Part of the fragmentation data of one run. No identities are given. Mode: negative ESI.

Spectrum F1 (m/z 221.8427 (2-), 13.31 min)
60.9415 ... 8
99.9248 ... 6
118.8988 ... 9
121.0287 ... 10
141.8679 ... 7
145.8979 ... 10
154.9921 ... 15
161.8933 ... 16
162.8387 ... 203
176.8366 ... 40
177.0346 ... 10
186.8730 ... 6
189.8889 ... 6
202.8871 ... 7
203.8317 ... 26
203.8754 ... 10
204.8837 ... 13
221.8426 ... 999

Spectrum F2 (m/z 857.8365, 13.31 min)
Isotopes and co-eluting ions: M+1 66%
60.9387 ... 343
60.9418 ... 763
111.9765 ... 371
118.0456 ... 314
152.9949 ... 457
161.8882 ... 309
183.8383 ... 299
471.1102 ... 288
662.5814 ... 340
857.8315 ... 999

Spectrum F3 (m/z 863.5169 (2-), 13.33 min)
213.0118 ... 362
301.6593 ... 883
387.0184 ... 329
435.0192 ... 999
475.0345 ... 307
629.0361 ... 300
650.0506 ... 427
701.7901 ... 501

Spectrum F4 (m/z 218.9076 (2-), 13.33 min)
60.9064 ... 168
61.9872 ... 168
129.8663 ... 131
132.9901 ... 145
142.8971 ... 186
154.9916 ... 152
157.8849 ... 132
158.8922 ... 227
160.8416 ... 931
170.9869 ... 406
174.9896 ... 858
175.0373 ... 186
178.9926 ... 459
190.9923 ... 293
198.9814 ... 418
198.9993 ... 458
201.8343 ... 264
215.1477 ... 999

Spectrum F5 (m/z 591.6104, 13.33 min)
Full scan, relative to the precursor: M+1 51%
60.9411 ... 79
103.9449 ... 27
250.1275 ... 28
448.3615 ... 29
473.3058 ... 31
591.6111 ... 999

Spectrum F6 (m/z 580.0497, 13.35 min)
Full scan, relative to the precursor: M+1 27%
60.9416 ... 17
93.9275 ... 6
367.0349 ... 77
491.0457 ... 16
559.0345 ... 19
560.0453 ... 28
580.0502 ... 999

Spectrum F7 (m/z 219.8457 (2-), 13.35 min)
129.8664 ... 14
143.8983 ... 8
158.8857 ... 7
159.8935 ... 15
160.8416 ... 136
161.8563 ... 6
177.9031 ... 6
184.8762 ... 12
187.8884 ... 6
201.8348 ... 29
201.8796 ... 8
202.8862 ... 15
219.8455 ... 999

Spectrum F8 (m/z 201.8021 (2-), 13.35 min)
141.8675 ... 23
158.8923 ... 16
159.8933 ... 290
160.8923 ... 12
164.8357 ... 999
166.8328 ... 303
201.8020 ... 856
219.4886 ... 10
219.8453 ... 20

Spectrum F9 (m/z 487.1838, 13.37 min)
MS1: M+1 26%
60.9409 ... 63
73.0397 ... 741
85.0400 ... 74
93.8619 ... 23
128.8552 ... 25
173.0578 ... 126
259.1069 ... 999
265.9268 ... 26
301.1179 ... 38
301.7074 ... 73
406.9975 ... 31
437.1478 ... 28
439.5317 ... 26
467.0050 ... 32
487.1836 ... 651

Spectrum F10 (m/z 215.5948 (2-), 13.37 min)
60.9392 ... 19
99.9244 ... 16
116.9947 ... 17
122.8931 ... 19
125.8725 ... 999
126.8805 ... 63
127.8695 ... 21
128.9949 ... 37
153.1276 ... 32
157.8626 ... 311
159.0428 ... 44
166.9917 ... 82
170.8706 ... 35
182.8593 ... 55
194.9873 ... 118
195.0052 ... 22
196.9565 ... 16
219.0777 ... 22

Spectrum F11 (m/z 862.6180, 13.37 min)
60.9361 ... 291
60.9395 ... 690
65.9989 ... 303
78.0008 ... 272
213.0155 ... 999
235.2621 ... 319
702.3243 ... 472
858.9238 ... 309

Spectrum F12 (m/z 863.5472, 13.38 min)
60.9354 ... 508
60.9384 ... 860
158.8654 ... 383
175.9961 ... 417
213.0150 ... 845
290.1690 ... 420
702.3683 ... 999

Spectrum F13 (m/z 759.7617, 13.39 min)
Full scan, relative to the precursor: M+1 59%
60.8907 ... 125
60.8939 ... 171
63.9323 ... 80
66.0002 ... 73
206.8066 ... 79
215.1772 ... 359
215.2042 ... 748
243.0507 ... 80
439.4511 ... 86
621.4158 ... 98
759.7628 ... 999

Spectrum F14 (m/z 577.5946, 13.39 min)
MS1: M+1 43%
60.9410 ... 66
80.0754 ... 23
112.8508 ... 26
171.1480 ... 24
406.9081 ... 27
451.2407 ... 26
452.0269 ... 27
577.5942 ... 999

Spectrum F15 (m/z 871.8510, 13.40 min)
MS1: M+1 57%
195.2403 ... 159
218.1637 ... 969
281.2495 ... 355
307.9630 ... 147
871.8454 ... 999

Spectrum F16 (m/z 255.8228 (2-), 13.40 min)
112.9849 ... 22
201.8346 ... 11
217.8505 ... 16
218.1331 ... 16
219.8455 ... 999
255.8223 ... 12

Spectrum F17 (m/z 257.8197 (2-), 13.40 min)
99.9245 ... 12
203.8316 ... 19
218.1104 ... 24
219.8455 ... 466
221.8425 ... 999
257.8192 ... 19

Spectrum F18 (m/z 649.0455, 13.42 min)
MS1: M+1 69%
60.9401 ... 30
98.0304 ... 12
115.8761 ... 10
213.0145 ... 27
301.7088 ... 26
347.0114 ... 23
367.0207 ... 21
387.0253 ... 17
415.4490 ... 10
435.0226 ... 216
580.0516 ... 26
609.0276 ... 12
629.0419 ... 24
649.0465 ... 999

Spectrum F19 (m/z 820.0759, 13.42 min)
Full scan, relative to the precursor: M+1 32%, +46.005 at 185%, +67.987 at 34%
60.9409 ... 461
63.0063 ... 160
280.6884 ... 175
402.9428 ... 162
576.4173 ... 155
702.6666 ... 240
820.0776 ... 999

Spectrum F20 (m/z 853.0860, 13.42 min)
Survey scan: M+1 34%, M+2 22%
211.1604 ... 184
217.1103 ... 844
217.1373 ... 715
226.8749 ... 171
263.9145 ... 197
383.0264 ... 180
385.4625 ... 189
435.4989 ... 223
591.5621 ... 222
627.4899 ... 199
853.0882 ... 999

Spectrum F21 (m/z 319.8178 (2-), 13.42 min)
60.8512 ... 49
75.5560 ... 28
91.5586 ... 29
99.9251 ... 177
134.8936 ... 127
153.8681 ... 151
160.8417 ... 999
162.8385 ... 114
165.2572 ... 28
215.3423 ... 287
215.3684 ... 80
225.7990 ... 219
243.8094 ... 234
278.9861 ... 42
283.7947 ... 92
284.8023 ... 42
298.9953 ... 56
301.8038 ... 176

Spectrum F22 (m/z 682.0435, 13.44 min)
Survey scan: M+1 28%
143.0108 ... 181
187.1628 ... 30
213.0146 ... 340
215.9784 ... 331
229.0093 ... 65
239.0124 ... 60
320.2835 ... 33
453.0338 ... 999
650.0518 ... 82
682.0446 ... 415

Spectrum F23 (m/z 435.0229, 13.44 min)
215.9152 ... 16
215.9516 ... 26
215.9829 ... 7
306.9995 ... 6
327.0062 ... 25
347.0117 ... 21
374.9916 ... 11
395.0053 ... 11
415.0216 ... 26
435.0235 ... 999

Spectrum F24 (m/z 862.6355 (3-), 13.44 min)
435.0211 ... 999

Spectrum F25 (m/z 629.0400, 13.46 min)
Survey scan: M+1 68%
60.9397 ... 16
60.9428 ... 28
112.0761 ... 13
139.8804 ... 15
216.1659 ... 14
277.2518 ... 13
301.3152 ... 14
481.0088 ... 23
609.0322 ... 25
629.0395 ... 999

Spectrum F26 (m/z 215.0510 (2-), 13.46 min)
60.5863 ... 46
116.9951 ... 70
122.8930 ... 40
125.8724 ... 999
126.8804 ... 53
128.9949 ... 107
153.1280 ... 66
157.8624 ... 306
159.0423 ... 83
166.9924 ... 234
167.0100 ... 56
171.1027 ... 45
182.8599 ... 400
194.9874 ... 410
195.0075 ... 103
197.1187 ... 48
219.1032 ... 53
219.1288 ... 89

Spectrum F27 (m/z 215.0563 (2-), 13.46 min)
57.8178 ... 47
60.5851 ... 58
116.9949 ... 67
122.8926 ... 64
125.8725 ... 999
126.8799 ... 106
128.9952 ... 140
153.1280 ... 72
157.8625 ... 330
159.0418 ... 120
166.9922 ... 315
175.0004 ... 53
182.8602 ... 534
186.8985 ... 62
194.9872 ... 507
195.0065 ... 123
197.1177 ... 67
219.1120 ... 214

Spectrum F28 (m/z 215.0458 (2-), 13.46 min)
60.5850 ... 59
116.9948 ... 67
125.8725 ... 999
128.9950 ... 127
153.1274 ... 72
157.8624 ... 278
159.0423 ... 92
166.9924 ... 294
167.0076 ... 45
170.8714 ... 36
171.1021 ... 37
182.8592 ... 389
186.9995 ... 66
194.9870 ... 426
195.0066 ... 102
197.1176 ... 86
219.0863 ... 51
219.1119 ... 100

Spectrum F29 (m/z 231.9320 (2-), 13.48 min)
60.9402 ... 87
84.9378 ... 209
99.9249 ... 788
100.9326 ... 354
113.9407 ... 83
115.9199 ... 550
116.9277 ... 461
127.8695 ... 310
129.9356 ... 328
142.9438 ... 317
143.9516 ... 449
144.9229 ... 227
147.9465 ... 129
157.9310 ... 112
159.8598 ... 100
175.9415 ... 999
186.9343 ... 481
187.9417 ... 520

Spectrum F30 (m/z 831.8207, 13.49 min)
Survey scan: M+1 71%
78.9578 ... 103
88.0320 ... 101
171.1219 ... 127
218.9293 ... 523
268.1575 ... 125
813.8008 ... 235
831.8214 ... 999

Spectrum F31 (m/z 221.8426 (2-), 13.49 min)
60.9406 ... 8
99.9253 ... 7
118.8989 ... 8
121.0286 ... 14
145.8993 ... 5
154.9916 ... 12
161.8940 ... 8
162.8386 ... 166
176.8368 ... 41
177.0341 ... 6
177.9130 ... 8
186.8727 ... 9
202.8863 ... 5
203.8320 ... 28
203.8758 ... 8
204.8835 ... 14
219.8458 ... 8
221.8426 ... 999

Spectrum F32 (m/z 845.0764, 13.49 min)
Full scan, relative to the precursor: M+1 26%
60.9360 ... 682
60.9391 ... 726
109.9437 ... 360
227.2170 ... 330
390.6737 ... 354
649.1422 ... 483
701.7100 ... 636
845.0818 ... 999

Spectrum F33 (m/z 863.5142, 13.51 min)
60.9067 ... 229
111.0056 ... 77
135.0654 ... 73
213.0150 ... 240
215.1433 ... 999
215.1690 ... 125
276.1932 ... 91
381.8968 ... 72
435.0192 ... 70
478.4972 ... 72
637.6041 ... 71

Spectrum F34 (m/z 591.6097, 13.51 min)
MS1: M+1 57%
60.9422 ... 122
63.0106 ... 42
71.0366 ... 42
235.0876 ... 42
301.7084 ... 121
436.7556 ... 42
591.6104 ... 999

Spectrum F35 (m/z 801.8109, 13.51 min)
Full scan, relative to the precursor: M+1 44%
125.1690 ... 28
218.9989 ... 73
219.0246 ... 117
447.1644 ... 38
801.8084 ... 999

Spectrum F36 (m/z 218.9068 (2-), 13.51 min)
60.8540 ... 149
61.9873 ... 167
132.9896 ... 149
154.9922 ... 144
157.8851 ... 120
158.8930 ... 157
160.8415 ... 707
170.9871 ... 300
174.9893 ... 741
175.0380 ... 192
178.9926 ... 355
190.9929 ... 140
198.9808 ... 414
199.0004 ... 432
199.0179 ... 109
201.8353 ... 207
202.8878 ... 115
215.3335 ... 999

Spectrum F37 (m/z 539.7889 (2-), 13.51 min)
55.6459 ... 150
60.8543 ... 200
69.9979 ... 140
80.4859 ... 134
102.9481 ... 298
109.7684 ... 124
118.9430 ... 260
146.9380 ... 749
174.8786 ... 321
187.9417 ... 391
190.9285 ... 442
215.3130 ... 999
215.3401 ... 646
218.8680 ... 217
236.8796 ... 294
280.8691 ... 295
519.0176 ... 265
520.0143 ... 250

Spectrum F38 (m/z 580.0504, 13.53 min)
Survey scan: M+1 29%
60.9398 ... 10
60.9428 ... 5
347.0295 ... 6
367.0356 ... 84
491.0440 ... 13
559.0374 ... 19
560.0450 ... 20
580.0502 ... 999

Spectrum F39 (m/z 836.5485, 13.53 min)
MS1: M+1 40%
78.9580 ... 370
152.9954 ... 420
218.9843 ... 632
283.2651 ... 999
316.1091 ... 133
363.8135 ... 141
419.2574 ... 209
737.7181 ... 201

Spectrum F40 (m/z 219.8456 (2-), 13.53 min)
60.5887 ... 5
129.8669 ... 19
143.8980 ... 12
158.8849 ... 7
159.8934 ... 16
160.8416 ... 128
166.8653 ... 6
184.8766 ... 12
201.8350 ... 27
201.8795 ... 9
202.8860 ... 14
219.8455 ... 999

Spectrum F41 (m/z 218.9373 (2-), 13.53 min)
60.9394 ... 155
61.9874 ... 118
129.8665 ... 152
132.9899 ... 193
142.8981 ... 119
154.9921 ... 130
159.8931 ... 137
160.8416 ... 999
170.9866 ... 283
174.9897 ... 882
175.0380 ... 149
178.9922 ... 388
186.8863 ... 97
190.9920 ... 195
198.9802 ... 432
199.0002 ... 481
201.8340 ... 326
202.8865 ... 114

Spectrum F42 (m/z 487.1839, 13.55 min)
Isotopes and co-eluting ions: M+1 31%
68.0666 ... 26
73.0397 ... 732
85.0397 ... 75
173.0579 ... 96
219.0962 ... 27
259.1068 ... 999
301.1185 ... 36
406.9937 ... 44
426.9859 ... 38
460.2166 ... 25
487.1841 ... 648

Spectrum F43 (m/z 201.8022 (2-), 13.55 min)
141.8674 ... 15
158.8922 ... 13
159.8933 ... 224
164.8357 ... 999
166.8327 ... 302
201.8020 ... 894
219.8456 ... 34

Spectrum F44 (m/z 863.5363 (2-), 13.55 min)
219.1000 ... 999
435.0190 ... 891
475.0392 ... 255
650.0516 ... 374

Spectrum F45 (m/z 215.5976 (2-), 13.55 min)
60.5844 ... 22
60.5872 ... 24
122.8938 ... 31
125.8725 ... 999
126.8805 ... 78
128.9948 ... 47
153.1282 ... 35
157.8625 ... 288
159.0424 ... 41
166.9923 ... 85
167.0074 ... 22
170.8703 ... 51
175.0000 ... 20
182.8601 ... 83
194.9874 ... 163
195.0063 ... 42
195.0245 ... 28
219.0966 ... 102

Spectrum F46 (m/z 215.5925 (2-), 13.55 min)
60.5848 ... 29
104.5730 ... 19
125.8725 ... 999
126.8801 ... 62
128.9954 ... 23
153.1285 ... 23
157.8626 ... 279
159.0419 ... 45
166.9926 ... 86
170.8705 ... 34
175.0579 ... 18
182.8588 ... 78
194.9879 ... 170
195.0063 ... 30
197.1171 ... 29
201.8661 ... 21
219.0778 ... 61
219.1037 ... 31

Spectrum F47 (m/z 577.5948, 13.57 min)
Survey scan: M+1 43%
60.9404 ... 39
60.9433 ... 51
73.0504 ... 26
124.9538 ... 30
154.9287 ... 29
182.0866 ... 24
516.3102 ... 30
558.0569 ... 28
574.7672 ... 35
577.5944 ... 999

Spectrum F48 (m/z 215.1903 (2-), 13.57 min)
59.0127 ... 38
122.8931 ... 44
125.8725 ... 999
126.8801 ... 76
128.9952 ... 106
153.1273 ... 44
157.8625 ... 307
159.0422 ... 68
166.9926 ... 160
170.8698 ... 44
171.1008 ... 39
175.0007 ... 40
182.8594 ... 247
194.9871 ... 313
195.0066 ... 85
197.1181 ... 44
219.0816 ... 39
219.1147 ... 54

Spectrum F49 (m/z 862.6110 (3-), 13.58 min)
219.0932 ... 999
219.1178 ... 986

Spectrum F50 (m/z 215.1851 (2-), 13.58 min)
60.5833 ... 31
116.9949 ... 43
122.8937 ... 37
125.8725 ... 999
126.8806 ... 91
128.9950 ... 104
153.1276 ... 38
157.8624 ... 261
159.0419 ... 82
166.9923 ... 172
167.0079 ... 30
175.0555 ... 30
182.8596 ... 245
194.9872 ... 326
195.0068 ... 83
197.1180 ... 40
219.0821 ... 40
219.1080 ... 62

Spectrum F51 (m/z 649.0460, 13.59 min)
60.9389 ... 17
60.9421 ... 23
189.8711 ... 11
199.2231 ... 10
213.0149 ... 18
347.0155 ... 23
365.0468 ... 11
367.0196 ... 25
387.0269 ... 14
419.9380 ... 12
435.0232 ... 193
521.0198 ... 17
580.0512 ... 22
629.0395 ... 37
649.0463 ... 999

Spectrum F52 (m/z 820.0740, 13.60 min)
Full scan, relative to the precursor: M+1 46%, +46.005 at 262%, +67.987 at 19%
60.9405 ... 542
86.0031 ... 162
128.0103 ... 140
130.9540 ... 154
163.0681 ... 218
166.8558 ... 199
274.7165 ... 160
372.6653 ... 162
701.7908 ... 354
820.0718 ... 999

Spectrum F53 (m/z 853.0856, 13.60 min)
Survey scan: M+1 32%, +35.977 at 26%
60.9388 ... 192
60.9420 ... 432
338.9883 ... 197
359.1103 ... 206
391.0152 ... 205
401.0471 ... 198
499.7569 ... 199
701.3784 ... 276
853.0912 ... 999

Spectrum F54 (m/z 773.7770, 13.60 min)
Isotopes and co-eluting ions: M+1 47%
60.9385 ... 323
227.9688 ... 148
291.8670 ... 169
301.7046 ... 510
426.6786 ... 176
511.5043 ... 155
701.2620 ... 186
701.3862 ... 260
773.7780 ... 999

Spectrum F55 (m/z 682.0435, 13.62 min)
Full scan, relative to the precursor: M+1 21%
71.0198 ... 33
93.9704 ... 31
98.0967 ... 35
116.8901 ... 31
143.0108 ... 186
213.0146 ... 345
215.9790 ... 355
229.0118 ... 52
239.0117 ... 40
263.8175 ... 32
270.8914 ... 36
383.0291 ... 38
452.0365 ... 35
453.0334 ... 999
453.1059 ... 48
455.2324 ... 33
650.0542 ... 105
682.0439 ... 500

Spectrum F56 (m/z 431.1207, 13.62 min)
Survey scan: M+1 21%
57.0085 ... 44
60.9392 ... 40
60.9424 ... 33
143.0501 ... 51
152.9969 ... 31
171.0564 ... 75
173.0578 ... 429
187.0978 ... 30
199.0374 ... 639
211.0689 ... 38
231.0117 ... 57
231.0752 ... 999
301.7051 ... 76
350.9921 ... 27
390.9914 ... 101
411.0030 ... 123
431.1171 ... 215

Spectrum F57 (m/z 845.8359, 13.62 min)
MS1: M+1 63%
63.0656 ... 153
148.1925 ... 153
218.1209 ... 644
260.9020 ... 150
402.8579 ... 150
440.9259 ... 172
827.8095 ... 184
845.8391 ... 999

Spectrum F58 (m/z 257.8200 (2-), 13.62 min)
99.9250 ... 13
201.8344 ... 11
203.8320 ... 13
219.8455 ... 448
221.8425 ... 999
257.8204 ... 24

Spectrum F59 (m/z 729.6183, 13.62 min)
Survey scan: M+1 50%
60.9382 ... 999
305.8904 ... 366
311.2969 ... 351
536.0554 ... 376
702.0960 ... 627

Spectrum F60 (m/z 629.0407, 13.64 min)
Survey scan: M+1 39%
52.9295 ... 8
215.9577 ... 77
246.0798 ... 8
440.9901 ... 9
481.0068 ... 13
501.0133 ... 9
503.3289 ... 8
521.0245 ... 9
609.0312 ... 21
615.5628 ... 9
629.0398 ... 999

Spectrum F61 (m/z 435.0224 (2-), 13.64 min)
60.5877 ... 6
133.6806 ... 6
139.7400 ... 6
162.8377 ... 7
187.0210 ... 6
219.1205 ... 22
236.9605 ... 6
263.5004 ... 6
301.6616 ... 7
306.9965 ... 7
327.0041 ... 19
347.0117 ... 22
354.9844 ... 8
374.9909 ... 12
389.7742 ... 6
395.0022 ... 11
415.0231 ... 27
435.0235 ... 999

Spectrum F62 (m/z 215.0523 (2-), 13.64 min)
60.9385 ... 40
60.9416 ... 68
116.9949 ... 76
122.8932 ... 41
125.8726 ... 999
126.8802 ... 73
128.9949 ... 124
153.1270 ... 74
157.8625 ... 312
159.0424 ... 94
164.9949 ... 44
166.9922 ... 324
170.8703 ... 55
175.0004 ... 52
182.8594 ... 406
194.9871 ... 466
195.0070 ... 100
197.1180 ... 80

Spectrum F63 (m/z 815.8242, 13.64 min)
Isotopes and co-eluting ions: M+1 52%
91.1223 ... 89
114.8603 ... 95
140.0321 ... 76
149.0327 ... 76
219.1227 ... 314
815.8203 ... 999

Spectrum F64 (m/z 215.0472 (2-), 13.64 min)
116.9952 ... 106
125.8725 ... 999
126.8801 ... 88
128.9952 ... 112
136.7719 ... 35
153.1284 ... 73
157.8624 ... 253
159.0423 ... 104
164.9959 ... 56
166.9924 ... 243
171.1026 ... 55
171.1387 ... 43
175.0017 ... 50
182.8593 ... 449
194.9873 ... 432
195.0072 ... 82
197.1178 ... 70
219.1071 ... 147

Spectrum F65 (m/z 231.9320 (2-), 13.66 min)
84.9377 ... 229
99.9249 ... 836
100.9327 ... 400
113.9406 ... 123
115.9199 ... 563
116.9277 ... 472
127.8695 ... 321
129.9356 ... 334
141.9357 ... 106
142.9437 ... 372
143.9513 ... 456
144.9229 ... 210
147.9464 ... 123
157.9306 ... 147
175.9414 ... 999
186.9340 ... 546
187.9417 ... 596
218.9234 ... 88

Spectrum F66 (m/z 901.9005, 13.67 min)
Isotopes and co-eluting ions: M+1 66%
183.1491 ... 182
213.8246 ... 203
218.9419 ... 999
430.8663 ... 206
515.6732 ... 211
843.8515 ... 616
883.8866 ... 250
896.7542 ... 214

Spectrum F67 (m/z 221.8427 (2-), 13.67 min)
99.9246 ... 6
118.8985 ... 10
121.0284 ... 12
132.9148 ... 6
154.9921 ... 11
161.8936 ... 9
162.8386 ... 149
176.8367 ... 49
177.0348 ... 7
186.8727 ... 10
202.8868 ... 6
203.8318 ... 23
203.8752 ... 8
204.8834 ... 12
218.1534 ... 15
218.1793 ... 9
219.8463 ... 9
221.8426 ... 999

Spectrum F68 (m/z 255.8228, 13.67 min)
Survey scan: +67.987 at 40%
112.9849 ... 19
201.8343 ... 16
217.8501 ... 21
218.1546 ... 17
219.8455 ... 999
255.8224 ... 19

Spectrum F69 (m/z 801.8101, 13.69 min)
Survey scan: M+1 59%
60.9053 ... 89
60.9084 ... 123
90.0828 ... 55
92.0606 ... 55
215.1348 ... 310
215.1608 ... 569
801.8116 ... 999

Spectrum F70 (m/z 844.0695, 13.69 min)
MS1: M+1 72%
60.9386 ... 999
76.9057 ... 448
143.0072 ... 443
145.1596 ... 409
286.6954 ... 402
623.1461 ... 502
702.7292 ... 627
844.0672 ... 440

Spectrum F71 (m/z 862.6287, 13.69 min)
167.0047 ... 291
213.0148 ... 999
334.1562 ... 296
435.0193 ... 378
526.0049 ... 462
583.0145 ... 406
644.6354 ... 344
764.2341 ... 365

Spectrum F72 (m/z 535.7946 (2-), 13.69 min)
60.8486 ... 204
99.9247 ... 143
146.9382 ... 108
187.9430 ... 112
199.8510 ... 151
215.3438 ... 999
234.8093 ... 85
257.8563 ... 113
285.7961 ... 105
301.7915 ... 131
321.8754 ... 129
329.7870 ... 660
349.8154 ... 124
351.8315 ... 216
361.8133 ... 91
389.8083 ... 118
403.7886 ... 188
405.8019 ... 215

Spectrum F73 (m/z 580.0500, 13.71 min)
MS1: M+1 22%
219.0021 ... 24
220.8661 ... 6
358.8130 ... 6
367.0354 ... 97
471.0334 ... 6
491.0502 ... 15
559.0333 ... 15
560.0424 ... 22
580.0505 ... 999

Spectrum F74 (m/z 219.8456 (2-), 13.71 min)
129.8663 ... 12
143.8984 ... 5
158.8856 ... 5
159.8937 ... 16
160.8416 ... 120
184.8759 ... 13
187.8882 ... 5
201.8344 ... 24
201.8794 ... 10
202.8868 ... 13
219.8456 ... 999

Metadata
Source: Danio rerio
Instrument: Thermo Q Exactive HF-X Orbitrap
Study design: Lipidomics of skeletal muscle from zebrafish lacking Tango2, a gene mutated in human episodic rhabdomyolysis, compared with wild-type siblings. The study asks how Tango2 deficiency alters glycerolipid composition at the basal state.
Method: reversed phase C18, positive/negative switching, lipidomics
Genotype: tango2 mutant
Time: 4 weeks
Material: muscle
Sample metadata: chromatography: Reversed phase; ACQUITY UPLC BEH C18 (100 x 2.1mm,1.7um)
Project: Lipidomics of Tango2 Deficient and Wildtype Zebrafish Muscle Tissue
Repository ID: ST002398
